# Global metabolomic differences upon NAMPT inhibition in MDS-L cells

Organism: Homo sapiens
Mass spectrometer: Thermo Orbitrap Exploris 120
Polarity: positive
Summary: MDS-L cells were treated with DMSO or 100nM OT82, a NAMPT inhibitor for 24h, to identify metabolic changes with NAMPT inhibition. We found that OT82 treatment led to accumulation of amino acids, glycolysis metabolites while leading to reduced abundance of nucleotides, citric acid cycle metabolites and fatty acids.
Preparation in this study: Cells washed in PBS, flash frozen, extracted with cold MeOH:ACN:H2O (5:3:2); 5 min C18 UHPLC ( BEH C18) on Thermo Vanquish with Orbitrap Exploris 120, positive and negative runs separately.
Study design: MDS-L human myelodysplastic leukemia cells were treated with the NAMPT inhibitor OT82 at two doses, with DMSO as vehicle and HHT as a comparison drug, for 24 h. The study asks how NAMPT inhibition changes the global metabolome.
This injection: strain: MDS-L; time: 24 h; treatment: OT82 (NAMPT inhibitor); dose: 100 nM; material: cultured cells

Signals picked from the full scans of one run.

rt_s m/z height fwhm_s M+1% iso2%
37 775.829 9.9e4 1 - -
37 929.823 9.8e4 1 - -
37 952.819 9.7e4 1 - -
37 828.342 9.0e4 1 - -
37 532.895 8.2e4 1 - -
37 726.361 7.1e4 1 - -
37 191.077 6.5e4 1 - -
37 708.842 6.5e4 1 - -
37 707.842 6.1e4 1 - -
37 205.230 5.9e4 1 - -
37 760.355 4.9e4 1 - -
37 320.864 4.4e4 1 - -
37 157.084 4.3e4 2 - -
37 691.866 1.7e5 2 - -
37 793.848 1.7e5 1 - -
37 540.890 9.6e4 2 - -
37 256.962 8.7e4 2 - -
37 963.815 7.8e4 1 - -
37 757.852 7.6e4 1 - -
37 209.079 7.4e4 1 - -
37 699.854 6.6e4 1 - -
37 182.079 5.5e4 1 - -
37 154.048 4.8e4 2 - -
38 779.340 4.8e5 1 67 -
38 813.334 4.3e5 1 92 -
38 949.309 2.8e5 1 61 -
38 643.365 2.8e5 1 75 -
38 684.844 2.1e5 1 - -
38 567.391 2.1e5 1 - -
38 759.854 1.9e5 1 - -
38 725.860 1.8e5 2 - -
38 956.793 1.6e5 1 - -
38 122.058 1.4e5 4 - -
38 609.372 1.3e5 1 - -
38 895.829 1.2e5 1 - -
38 574.876 1.1e5 1 - -
38 462.862 1.0e5 1 - -
38 270.978 1.0e5 2 - -
38 884.832 9.6e4 2 - -
38 855.314 9.4e4 1 156 -
